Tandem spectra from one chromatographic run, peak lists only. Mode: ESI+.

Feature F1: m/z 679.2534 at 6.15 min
strong (>30%): 337.106 365.137
medium (5-30%): 338.110 366.141
weak (<5%): 339.112 367.142 367.214 677.442

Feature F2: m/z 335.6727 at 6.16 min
strong (>30%): 105.034 149.060 150.063 197.012 215.024
medium (5-30%): 106.038 160.990 179.001 267.055 285.065
weak (<5%): 77.037 95.050 107.038 151.066 198.017 216.024 233.033 247.086 249.043

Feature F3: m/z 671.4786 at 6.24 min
strong (>30%): 373.228 391.238
medium (5-30%): 337.106 355.217 371.211 374.230 392.241 669.330 671.480
weak (<5%): 229.075 243.093 247.085 261.103 338.110 339.253 353.202 356.220 372.218 375.231 389.225 669.457

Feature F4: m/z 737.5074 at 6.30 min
strong (>30%): 737.504
medium (5-30%): 734.321 735.431
weak (<5%): 337.106 421.237 422.254 423.242 734.428

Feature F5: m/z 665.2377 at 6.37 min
strong (>30%): 337.105 351.121
medium (5-30%): 338.108 352.124
weak (<5%): 353.129 371.209

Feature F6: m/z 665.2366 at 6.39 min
strong (>30%): 337.106 351.122
medium (5-30%): 338.110 352.125
weak (<5%): 339.110 353.127 371.214

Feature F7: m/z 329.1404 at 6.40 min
strong (>30%): 149.061 163.076
medium (5-30%): 105.034 119.049
weak (<5%): 91.054 106.037 120.052 150.063 164.078

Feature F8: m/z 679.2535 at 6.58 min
strong (>30%): 337.106 365.137
medium (5-30%): 338.109 366.141
weak (<5%): 339.112

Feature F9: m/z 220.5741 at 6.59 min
strong (>30%): 105.035 179.001 197.013 215.024
medium (5-30%): 77.040 95.050 106.039 148.989 150.984 160.990 168.995 209.026 216.027
weak (<5%): 56.966 180.004

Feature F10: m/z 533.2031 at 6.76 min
strong (>30%): 105.033 163.076 362.129 399.112 503.140 521.150
medium (5-30%): 106.037 164.079 197.013 215.023 301.111 363.132 381.102 400.115 504.143 522.153
weak (<5%): 149.060 160.992 179.002 209.066 240.092 249.097 295.086 302.114 313.099 319.050 341.071 359.082 364.127 382.105 505.145

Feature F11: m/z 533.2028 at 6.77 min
strong (>30%): 105.033 163.076 362.129 399.113 503.139
medium (5-30%): 106.037 164.079 179.003 197.013 215.023 301.111 363.132 381.102 400.116 504.143 521.150 522.153
weak (<5%): 149.060 209.065 240.092 249.097 295.087 302.113 313.097 319.051 341.071 359.082 382.106 505.144

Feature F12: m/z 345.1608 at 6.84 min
strong (>30%): 105.034 163.076
medium (5-30%): 106.037 164.079

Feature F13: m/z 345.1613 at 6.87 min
strong (>30%): 105.033 163.076
medium (5-30%): 106.037 164.079

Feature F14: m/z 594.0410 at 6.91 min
strong (>30%): 89.061 121.066 133.088 144.079 177.115 247.209 291.239 407.209 451.236
medium (5-30%): 102.068 124.084 147.082 149.098 165.094 166.093 175.099 188.107 221.141 363.185 452.239 495.262 496.266 539.292 569.327 591.410

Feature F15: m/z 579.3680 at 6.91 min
strong (>30%): 89.061 121.066 133.088 144.080 177.115 247.209 407.210 451.236
medium (5-30%): 85.101 102.069 124.081 147.081 165.094 166.093 188.106 221.142 248.213 291.236 363.183 408.210 495.261 539.294 569.320

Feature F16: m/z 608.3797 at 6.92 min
strong (>30%): 133.088 605.430 606.434
medium (5-30%): 85.102 89.061 121.066 124.081 144.079 147.083 165.093 166.092 177.115 221.142 247.209 291.236 407.209 451.234 495.264
weak (<5%): 102.069 175.102 188.106 210.120 363.182 539.291

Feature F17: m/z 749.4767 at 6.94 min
strong (>30%): 749.470
medium (5-30%): 89.062 133.089 177.117 247.212 291.240 746.461 746.968
weak (<5%): 85.103 87.046 102.070 121.068 124.084 131.074 144.082 146.098 147.084 155.104 165.096 166.094 175.102 188.109 209.122 210.122 221.145 232.140 248.215 292.242 363.189 407.216 451.241 452.247 495.270 539.298 747.476 747.971

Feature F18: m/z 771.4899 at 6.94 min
strong (>30%): 771.485
medium (5-30%): 89.062 133.089 177.117 247.212 291.241 768.473 768.983 769.489
weak (<5%): 85.103 87.047 102.069 117.094 121.068 124.084 134.093 144.082 146.098 147.084 155.104 163.116 165.095 166.095 175.100 188.109 210.123 221.145 232.137 248.217 254.153 292.243 363.188 407.214 451.242 452.245 495.271

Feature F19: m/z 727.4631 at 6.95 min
strong (>30%): 727.456
medium (5-30%): 89.062 133.089 177.117 247.212 291.240 724.445 724.952
weak (<5%): 85.103 87.046 102.070 121.067 124.084 131.074 144.081 146.098 147.085 155.104 165.095 166.095 175.100 188.108 209.124 210.125 221.145 232.137 248.216 292.243 311.209 363.189 407.215 451.243 495.269 539.298 725.455 725.955

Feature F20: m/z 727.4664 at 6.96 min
strong (>30%): 727.461
medium (5-30%): 89.063 133.090 177.119 247.214 291.242 724.451 724.956
weak (<5%): 85.104 87.047 102.071 121.068 124.084 131.074 134.094 144.082 146.099 147.085 149.102 155.106 165.096 166.096 175.103 188.110 209.123 210.124 221.146 232.141 248.216 292.246 363.191 407.217 451.246 495.272 725.461 725.962

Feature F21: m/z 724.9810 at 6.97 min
strong (>30%): 89.063 133.090 144.082 166.096 177.118 247.214 291.242
medium (5-30%): 71.088 85.104 87.047 102.072 121.068 124.085 131.073 134.094 146.099 147.086 149.100 155.105 165.097 175.103 188.109 209.124 210.125 221.147 232.140 248.218 292.246 311.213 363.191 365.148 407.219 451.246 495.273 539.301 722.494

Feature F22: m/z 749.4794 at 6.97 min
strong (>30%): 749.475
medium (5-30%): 89.063 133.090 144.082 166.096 177.119 247.214 291.242 746.466 746.969
weak (<5%): 85.105 87.046 102.071 121.068 124.084 131.074 146.099 147.086 149.102 155.105 163.117 165.096 175.102 188.111 210.125 221.146 248.216 292.246 311.213 363.190 407.218 451.244 495.272 683.427 747.474 747.979

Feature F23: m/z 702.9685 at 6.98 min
strong (>30%): 89.063 133.090 144.082 177.118 247.214 291.242 365.149
medium (5-30%): 71.088 85.104 87.047 102.071 121.069 124.085 131.074 146.100 147.085 149.100 155.105 165.097 166.097 175.103 188.110 209.123 210.125 221.146 248.217 289.201 292.246 337.217 363.192 407.218 408.224 451.247 452.251 495.274 539.300

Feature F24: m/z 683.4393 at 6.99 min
strong (>30%): 683.435
medium (5-30%): 89.063 133.090 177.119 247.215 680.424 680.927
weak (<5%): 85.104 87.047 102.071 121.069 124.085 131.075 135.085 144.082 146.099 147.086 149.101 165.096 166.096 188.110 210.124 221.147 248.218 291.243 292.247 337.117 338.120 363.190 365.149 366.152 407.217 451.246 495.275 681.429 681.930

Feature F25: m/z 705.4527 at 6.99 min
strong (>30%): 705.448
medium (5-30%): 89.062 133.091 247.214 291.242 365.149 702.439 702.942
weak (<5%): 85.104 87.047 102.071 121.069 124.085 131.075 134.094 144.082 147.085 149.100 155.105 165.097 166.097 175.102 177.118 188.111 210.125 221.148 248.219 273.229 292.246 363.191 366.153 407.218 451.246 495.274 703.445 703.945

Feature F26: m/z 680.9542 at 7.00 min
strong (>30%): 133.091 247.214 337.117 365.149
medium (5-30%): 87.047 89.063 102.071 121.068 124.086 144.082 147.086 149.101 165.097 166.096 177.118 188.110 221.147 248.218 291.243 292.246 338.119 366.152 407.220 451.247 495.273 677.472
weak (<5%): 85.103 146.100 155.106 163.119 175.104 210.125 363.193 367.155 452.253

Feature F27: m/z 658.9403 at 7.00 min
strong (>30%): 89.063 121.069 133.091 177.119 247.214 291.242
medium (5-30%): 71.089 85.104 87.047 102.072 117.095 124.085 135.087 144.082 146.098 147.085 149.102 165.096 166.097 188.110 209.124 210.126 221.147 232.138 248.218 292.244 365.149 407.217 408.225 451.246 452.250 495.276 539.299 657.389

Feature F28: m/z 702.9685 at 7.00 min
strong (>30%): 89.062 121.069 133.090 177.118 247.215 291.243 365.149
medium (5-30%): 85.103 87.048 102.072 117.096 124.086 131.075 134.094 144.082 146.099 147.085 149.100 155.103 165.096 166.096 175.102 188.111 209.125 210.123 218.129 221.147 248.218 289.201 292.244 363.192 407.219 451.246 495.272 539.303 647.389

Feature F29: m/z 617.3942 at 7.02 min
strong (>30%): 617.390
medium (5-30%): 133.090 247.214 540.023 614.381 614.883
weak (<5%): 71.088 85.104 89.062 102.070 121.069 124.085 144.082 147.085 165.096 166.097 177.118 188.111 221.147 248.217 291.241 319.235 393.983 407.217 413.987 415.988 451.243 456.003 476.007 478.003 495.274 558.032 615.385 615.886

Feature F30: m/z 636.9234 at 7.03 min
strong (>30%): 89.062 121.068 133.090 177.118 247.213 291.241 337.116
medium (5-30%): 85.104 87.045 102.069 124.085 144.082 147.085 149.101 155.105 163.117 165.096 166.096 188.109 210.126 221.145 248.217 292.247 338.118 353.213 363.190 371.222 407.215 451.244 495.271 633.440 634.443

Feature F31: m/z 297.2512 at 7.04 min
strong (>30%): 81.072 95.088 169.127
medium (5-30%): 67.056 79.057 91.057 93.072 107.088 109.104 121.104 123.119 135.120 155.148 169.163 170.131 279.241
weak (<5%): 69.072 82.074 83.051 83.089 85.066 97.103 105.071 113.063 119.087 127.081 127.116 131.088 133.107 145.107 147.121 149.137 153.130 173.139 181.165 251.245

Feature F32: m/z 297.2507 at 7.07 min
strong (>30%): 81.072 95.088 169.127 183.143
medium (5-30%): 67.057 79.057 83.087 93.073 97.068 107.088 109.104 121.104 123.118 135.120 137.137 141.132 149.135 155.148 169.163 170.131 184.146 251.244
weak (<5%): 83.051 91.056 96.092 97.102 105.071 113.061 119.086 127.114 131.089 139.115 151.150 156.151 215.028 279.239

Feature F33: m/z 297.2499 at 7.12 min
strong (>30%): 93.072 95.087 107.088 109.104 135.120 153.131 169.163 183.142
medium (5-30%): 67.056 69.072 79.056 81.072 83.051 83.088 91.056 97.067 97.102 111.083 121.104 131.088 137.100 141.129 145.103 149.135 151.152 154.135 169.126 184.148 233.232 251.243 261.228 279.237
weak (<5%): 94.076 95.050 123.119 136.123

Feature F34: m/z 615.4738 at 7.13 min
strong (>30%): 319.232
medium (5-30%): 133.089 320.236
weak (<5%): 89.061 321.240

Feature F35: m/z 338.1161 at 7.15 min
strong (>30%): 105.036 338.117
medium (5-30%): 135.118 207.054 251.082 277.101 296.253 335.197

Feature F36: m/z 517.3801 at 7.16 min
strong (>30%): 517.383
weak (<5%): 71.086 73.031 85.103 89.062 121.066 133.089 139.082 144.082 149.065 163.075 166.094 175.099 177.118 184.076 210.122 221.140 247.208 251.085 327.192 371.215 375.210 411.133 449.181 494.320 514.309 515.380

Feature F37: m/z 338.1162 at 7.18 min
strong (>30%): 251.087 338.119
medium (5-30%): 105.037 187.069 189.046 207.058 215.027 233.076 259.091 277.103

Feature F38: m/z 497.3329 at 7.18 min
strong (>30%): 497.332
medium (5-30%): 133.089 241.223 494.325 494.823 495.322
weak (<5%): 81.074 85.104 87.047 89.061 149.063 166.094 177.118 251.085 277.100 289.169 333.195 371.217 375.207 433.208 451.208 472.307

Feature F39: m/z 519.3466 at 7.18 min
strong (>30%): 517.383 519.345
medium (5-30%): 89.062 516.338 516.837
weak (<5%): 85.102 133.088 177.120

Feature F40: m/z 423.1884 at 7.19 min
strong (>30%): 301.148 371.220 423.189
medium (5-30%): 180.994 302.152 335.200 353.207 372.227 420.292 421.293
weak (<5%): 89.062 105.034 152.998 162.982 163.055 163.082 195.126 303.154 324.339 339.233 354.214 357.233

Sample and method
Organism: Homo sapiens
Instrument: maXis
Preparation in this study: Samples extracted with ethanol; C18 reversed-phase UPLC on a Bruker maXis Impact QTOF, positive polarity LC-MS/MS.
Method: C18 RP-UPLC maXis Impact positive mode
Material: oral cavity swab
Clinical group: healthy late preterm infant
Accession: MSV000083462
